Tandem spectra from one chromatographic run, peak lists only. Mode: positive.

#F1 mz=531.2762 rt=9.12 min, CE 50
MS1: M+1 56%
70.0651 ... 100
228.3969 ... 79
228.4452 ... 59
320.5500 ... 22
215.0215 ... 21
298.7215 ... 20
64.1622 ... 19
113.3798 ... 19
73.7820 ... 19

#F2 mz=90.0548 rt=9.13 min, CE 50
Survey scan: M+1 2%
44.0494 ... 100
90.0549 ... 5

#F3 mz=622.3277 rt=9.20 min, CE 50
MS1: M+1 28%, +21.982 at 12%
70.0652 ... 100
93.9305 ... 88
93.8635 ... 88
152.8812 ... 80
86.0965 ... 80
176.0991 ... 76
167.9989 ... 72
70.1023 ... 69

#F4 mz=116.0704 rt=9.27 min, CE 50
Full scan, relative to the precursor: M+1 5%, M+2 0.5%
70.0650 ... 100
116.0704 ... 24

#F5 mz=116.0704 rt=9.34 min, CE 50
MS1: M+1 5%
70.0650 ... 100
116.0705 ... 22

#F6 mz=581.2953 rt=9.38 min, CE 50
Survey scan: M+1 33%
228.4169 ... 100
70.0651 ... 28
384.7743 ... 13
85.8369 ... 12
162.3933 ... 12
83.0309 ... 11
150.7847 ... 11
174.2868 ... 10

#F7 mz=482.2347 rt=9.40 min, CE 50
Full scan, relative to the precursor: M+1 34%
228.4080 ... 100
228.4391 ... 22
70.0652 ... 20
250.9623 ... 11
133.5299 ... 11
91.9602 ... 9

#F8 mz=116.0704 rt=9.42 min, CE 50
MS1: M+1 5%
70.0650 ... 100
116.0705 ... 21

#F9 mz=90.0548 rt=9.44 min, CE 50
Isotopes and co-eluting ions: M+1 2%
44.0494 ... 100
90.0548 ... 6

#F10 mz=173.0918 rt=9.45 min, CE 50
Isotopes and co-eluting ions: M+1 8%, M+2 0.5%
70.0650 ... 100
173.0919 ... 5

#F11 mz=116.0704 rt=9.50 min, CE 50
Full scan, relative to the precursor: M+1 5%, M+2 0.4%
70.0651 ... 100
116.0706 ... 21

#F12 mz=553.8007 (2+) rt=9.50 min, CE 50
228.4177 ... 100
143.1179 ... 41
127.0866 ... 35
936.4816 ... 32
187.1086 ... 25
155.0818 ... 20
835.4781 ... 17
215.7002 ... 12
920.4828 ... 11
190.3073 ... 11
779.9222 ... 10
251.2155 ... 10
201.4666 ... 9

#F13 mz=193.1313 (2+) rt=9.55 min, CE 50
70.0650 ... 100
228.4284 ... 20
86.0963 ... 17
175.1185 ... 14
288.2023 ... 10
228.3963 ... 6
60.0556 ... 6
158.0924 ... 4
116.0707 ... 3
71.0684 ... 3

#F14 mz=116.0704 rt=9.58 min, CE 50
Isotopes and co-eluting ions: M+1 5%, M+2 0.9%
70.0650 ... 100
116.0705 ... 22

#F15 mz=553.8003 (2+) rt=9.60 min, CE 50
143.1178 ... 100
936.4956 ... 68
228.4333 ... 66
228.4010 ... 62
835.4799 ... 62
127.0868 ... 58
155.0817 ... 55
187.1076 ... 53
821.4622 ... 28
244.1292 ... 26
687.7435 ... 18
154.0985 ... 14
116.8865 ... 14
127.1138 ... 13

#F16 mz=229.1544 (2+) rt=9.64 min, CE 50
70.0650 ... 100
72.0807 ... 8
84.0443 ... 7
229.1548 ... 5
183.1128 ... 4

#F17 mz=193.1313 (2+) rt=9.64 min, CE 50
70.0650 ... 100
86.0965 ... 22
175.1192 ... 14
136.0759 ... 13
228.4178 ... 8
288.2038 ... 6
60.0556 ... 5
116.0703 ... 5
119.0489 ... 4
110.0716 ... 4

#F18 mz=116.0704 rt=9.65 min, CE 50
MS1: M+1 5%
70.0650 ... 100
116.0705 ... 22

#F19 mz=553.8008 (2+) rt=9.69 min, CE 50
228.4230 ... 100
143.1178 ... 52
936.4943 ... 44
155.0821 ... 40
187.1071 ... 37
127.0869 ... 32
835.4877 ... 25
115.0867 ... 19
120.0812 ... 17
624.1814 ... 16
756.4821 ... 15
176.7597 ... 15
151.0204 ... 14
272.8287 ... 14
143.4269 ... 14

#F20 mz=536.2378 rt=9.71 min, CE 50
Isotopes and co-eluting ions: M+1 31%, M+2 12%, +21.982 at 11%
70.0650 ... 100
136.0754 ... 36
84.0809 ... 21
87.9305 ... 20

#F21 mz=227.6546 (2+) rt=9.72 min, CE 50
70.0650 ... 100
84.0806 ... 15
183.1490 ... 8
244.1657 ... 7
86.0964 ... 6
130.0861 ... 5
147.1128 ... 5
129.1023 ... 5

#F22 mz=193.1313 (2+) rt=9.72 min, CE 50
70.0650 ... 100
86.0964 ... 17
175.1189 ... 14
288.2028 ... 9
228.4241 ... 9
136.0756 ... 5
60.0554 ... 5
116.0704 ... 5
110.0711 ... 3

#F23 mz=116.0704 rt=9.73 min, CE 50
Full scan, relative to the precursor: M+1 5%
70.0650 ... 100
116.0705 ... 22

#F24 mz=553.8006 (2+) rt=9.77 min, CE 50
143.1182 ... 100
127.0860 ... 66
187.1085 ... 57
155.0819 ... 50
936.4988 ... 48
228.4013 ... 45
228.4342 ... 37
835.4716 ... 34
920.4944 ... 24
821.4562 ... 23
115.0865 ... 23
244.1298 ... 21
197.1020 ... 20
183.1508 ... 17
971.3616 ... 14

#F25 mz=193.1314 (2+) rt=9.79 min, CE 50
70.0650 ... 100
86.0963 ... 16
175.1189 ... 14
288.2029 ... 10
60.0555 ... 5
116.0704 ... 5

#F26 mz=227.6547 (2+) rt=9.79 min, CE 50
70.0650 ... 100
84.0806 ... 14
183.1492 ... 6
244.1657 ... 6
86.0962 ... 6
147.1130 ... 5
129.1021 ... 5
130.0862 ... 4

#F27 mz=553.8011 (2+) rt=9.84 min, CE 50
143.1179 ... 100
228.4018 ... 87
228.4341 ... 71
127.0866 ... 68
936.4897 ... 63
187.1075 ... 49
155.0815 ... 47
835.4830 ... 38
115.0867 ... 31
282.7828 ... 25
132.1271 ... 20
124.0251 ... 19
321.5916 ... 18

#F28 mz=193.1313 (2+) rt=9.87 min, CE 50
70.0650 ... 100
86.0963 ... 16
175.1188 ... 14
288.2026 ... 9
60.0556 ... 5
116.0707 ... 5
158.0925 ... 3

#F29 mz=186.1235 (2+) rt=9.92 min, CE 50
70.0650 ... 100
72.0806 ... 21
175.1185 ... 11
274.1863 ... 9
228.4178 ... 7
116.0702 ... 4
60.0554 ... 4
158.0932 ... 3
142.0975 ... 3

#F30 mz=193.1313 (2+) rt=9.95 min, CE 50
70.0650 ... 100
86.0963 ... 17
175.1187 ... 16
228.4321 ... 9
288.2029 ... 9
228.3999 ... 6
116.0706 ... 6
60.0556 ... 5
158.0927 ... 4

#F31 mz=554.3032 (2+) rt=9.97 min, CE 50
228.4163 ... 100
228.4747 ... 16
538.7802 ... 14
131.2585 ... 14
228.3673 ... 14
481.3576 ... 14
275.4278 ... 13
127.0883 ... 13

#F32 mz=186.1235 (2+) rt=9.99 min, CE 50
70.0650 ... 100
72.0807 ... 20
175.1189 ... 13
274.1870 ... 9
60.0556 ... 7
228.4041 ... 6
116.0707 ... 5
158.0925 ... 3
228.4364 ... 3

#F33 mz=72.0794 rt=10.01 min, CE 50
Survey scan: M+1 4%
55.0541 ... 100
72.0807 ... 90
57.0572 ... 14

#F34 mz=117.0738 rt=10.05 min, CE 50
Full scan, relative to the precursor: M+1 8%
71.0683 ... 100
70.0650 ... 27
117.0740 ... 23
72.0807 ... 3

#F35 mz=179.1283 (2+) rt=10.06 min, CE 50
70.0650 ... 100
228.4171 ... 68
84.0807 ... 35
86.0962 ... 26
147.1127 ... 14
129.1022 ... 8
130.0859 ... 7
285.2780 ... 6
299.3569 ... 5
334.4319 ... 5
67.3057 ... 5
115.7539 ... 5

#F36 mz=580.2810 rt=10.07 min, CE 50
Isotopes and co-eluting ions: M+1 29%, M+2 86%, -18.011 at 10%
72.0806 ... 100
159.1125 ... 77
70.0648 ... 44
165.8947 ... 37
119.0085 ... 35
96.0788 ... 31
230.2410 ... 29
114.8991 ... 27

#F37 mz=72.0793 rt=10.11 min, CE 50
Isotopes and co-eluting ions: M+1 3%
55.0542 ... 100
72.0807 ... 95
57.0572 ... 15

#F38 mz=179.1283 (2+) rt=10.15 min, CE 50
70.0650 ... 100
84.0806 ... 31
86.0963 ... 23
130.0863 ... 17
147.1129 ... 12
228.4267 ... 10
129.1024 ... 7
69.0698 ... 3

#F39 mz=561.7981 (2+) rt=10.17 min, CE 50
228.4232 ... 100
143.1183 ... 75
952.4899 ... 57
187.1076 ... 45
127.0866 ... 34
183.1509 ... 33
155.0815 ... 31
850.5081 ... 28
276.6143 ... 27
246.6587 ... 25
271.6521 ... 25
964.6346 ... 24
384.5913 ... 23

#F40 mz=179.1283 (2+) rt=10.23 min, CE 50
70.0650 ... 100
84.0806 ... 28
86.0963 ... 21
130.0863 ... 13
147.1129 ... 9
228.4230 ... 8
129.1023 ... 5
69.0699 ... 4

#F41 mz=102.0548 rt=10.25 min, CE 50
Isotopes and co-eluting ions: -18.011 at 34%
56.0494 ... 100
102.0550 ... 12

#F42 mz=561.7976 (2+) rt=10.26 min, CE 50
228.4234 ... 100
127.0870 ... 18
143.1181 ... 17
952.4829 ... 16
187.1076 ... 13
851.4700 ... 13
155.0821 ... 10
335.4174 ... 8
197.1013 ... 7
528.6172 ... 6
381.8258 ... 6
171.0783 ... 5

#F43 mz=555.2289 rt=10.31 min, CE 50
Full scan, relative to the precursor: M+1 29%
70.0652 ... 100
134.0712 ... 47
246.9489 ... 38
140.0421 ... 36
245.1118 ... 36
223.8930 ... 35
256.0103 ... 33
130.9194 ... 32
81.8979 ... 32

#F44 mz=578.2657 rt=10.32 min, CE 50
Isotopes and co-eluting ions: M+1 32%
70.0651 ... 100
245.1137 ... 36
104.0492 ... 13
323.3166 ... 12

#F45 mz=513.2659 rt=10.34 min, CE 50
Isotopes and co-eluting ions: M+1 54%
70.0651 ... 100
81.9954 ... 25
263.9425 ... 25
81.0328 ... 25

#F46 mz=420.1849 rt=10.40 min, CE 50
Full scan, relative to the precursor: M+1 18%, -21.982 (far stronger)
420.1880 ... 100
132.0530 ... 73
245.1380 ... 50
291.1431 ... 39
178.0593 ... 27
110.0720 ... 22
180.0286 ... 18

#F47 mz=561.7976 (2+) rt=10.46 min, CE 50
228.4167 ... 100
143.1183 ... 46
952.4904 ... 32
187.1082 ... 20
233.1530 ... 13

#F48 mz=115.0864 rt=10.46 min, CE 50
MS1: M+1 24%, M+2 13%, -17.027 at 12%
70.0650 ... 100
115.0865 ... 8

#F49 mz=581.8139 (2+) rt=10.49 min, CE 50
228.4303 ... 100
612.3115 ... 90
143.0818 ... 70
171.0766 ... 67
228.3985 ... 49
127.0865 ... 49
555.2877 ... 31
155.0815 ... 26
822.4388 ... 24
203.3991 ... 23
143.0951 ... 20
282.7476 ... 20

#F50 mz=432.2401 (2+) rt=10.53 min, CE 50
228.4175 ... 100
127.0863 ... 14
596.3152 ... 12
228.4435 ... 9
155.0818 ... 9
792.7470 ... 8
129.1012 ... 7
717.4587 ... 7
183.1482 ... 6
391.9077 ... 6
92.4224 ... 5
270.1544 ... 5

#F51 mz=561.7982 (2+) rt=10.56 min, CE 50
228.4254 ... 100
249.0709 ... 43
134.0443 ... 32
173.1280 ... 26
197.1283 ... 24
143.1176 ... 24
1096.5145 ... 20
1118.9878 ... 20
639.0085 ... 17
203.8780 ... 17
135.0739 ... 17
187.1450 ... 16

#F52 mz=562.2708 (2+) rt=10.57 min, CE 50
249.0711 ... 100
228.4294 ... 76
197.1281 ... 45
134.0448 ... 38
228.3987 ... 32
173.1285 ... 30
215.1402 ... 25
348.1375 ... 20
143.1188 ... 18
158.0437 ... 13
120.4726 ... 13

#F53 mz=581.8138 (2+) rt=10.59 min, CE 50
612.3105 ... 100
143.0815 ... 66
171.0765 ... 58
183.1490 ... 56
228.4164 ... 47
127.0867 ... 36
143.1179 ... 20
555.2814 ... 20
223.0407 ... 19
221.6364 ... 18
169.3932 ... 17
166.5458 ... 16
368.1949 ... 16

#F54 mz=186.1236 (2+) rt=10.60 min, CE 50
70.0650 ... 100
72.0806 ... 20
175.1188 ... 13
228.4074 ... 12
274.1867 ... 7
71.0683 ... 7
60.0556 ... 5
228.4386 ... 3

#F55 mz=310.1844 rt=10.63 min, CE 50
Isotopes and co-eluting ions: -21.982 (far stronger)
179.0904 ... 100
310.1868 ... 65
137.0682 ... 53
269.1836 ... 38
124.8681 ... 35

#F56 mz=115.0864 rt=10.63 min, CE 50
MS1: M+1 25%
70.0650 ... 100
115.0866 ... 10
97.0759 ... 3

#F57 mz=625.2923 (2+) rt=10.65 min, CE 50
228.4162 ... 100
511.2509 ... 26
228.4671 ... 26
228.3648 ... 20
936.9896 ... 19
570.2965 ... 16
244.1298 ... 16
268.1309 ... 14
178.3159 ... 13
173.1110 ... 13

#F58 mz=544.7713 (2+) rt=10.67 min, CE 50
228.4316 ... 100
228.3868 ... 66
120.0808 ... 41
335.2553 ... 29
947.7552 ... 26
171.0780 ... 25
146.3644 ... 25
143.0811 ... 25
328.2003 ... 24
379.5496 ... 24
131.0909 ... 22
228.5349 ... 21

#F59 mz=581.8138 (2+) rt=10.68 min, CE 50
612.3113 ... 100
143.0818 ... 87
228.4121 ... 66
205.8554 ... 40
274.8735 ... 38

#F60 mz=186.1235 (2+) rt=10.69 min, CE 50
70.0650 ... 100
72.0807 ... 19
175.1189 ... 13
274.1870 ... 11
60.0555 ... 6
116.0704 ... 5
158.0924 ... 3

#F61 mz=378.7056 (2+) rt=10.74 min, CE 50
228.4321 ... 100
228.3995 ... 69
110.0714 ... 43
84.0808 ... 41
129.1026 ... 16
468.9197 ... 13
463.0966 ... 13

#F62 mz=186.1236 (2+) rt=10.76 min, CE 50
70.0650 ... 100
72.0807 ... 19
175.1189 ... 15
274.1874 ... 11
60.0556 ... 6
116.0705 ... 5
158.0922 ... 4

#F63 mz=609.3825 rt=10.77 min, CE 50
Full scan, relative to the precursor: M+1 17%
70.0651 ... 100
322.1886 ... 43
441.8282 ... 21
597.4590 ... 20

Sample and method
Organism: Escherichia coli
Instrument: Thermo Orbitrap Exploris 240
Strain: clinical isolate
Treatment: untreated growth control
Material: culture supernatant
Time: 4 h
Study: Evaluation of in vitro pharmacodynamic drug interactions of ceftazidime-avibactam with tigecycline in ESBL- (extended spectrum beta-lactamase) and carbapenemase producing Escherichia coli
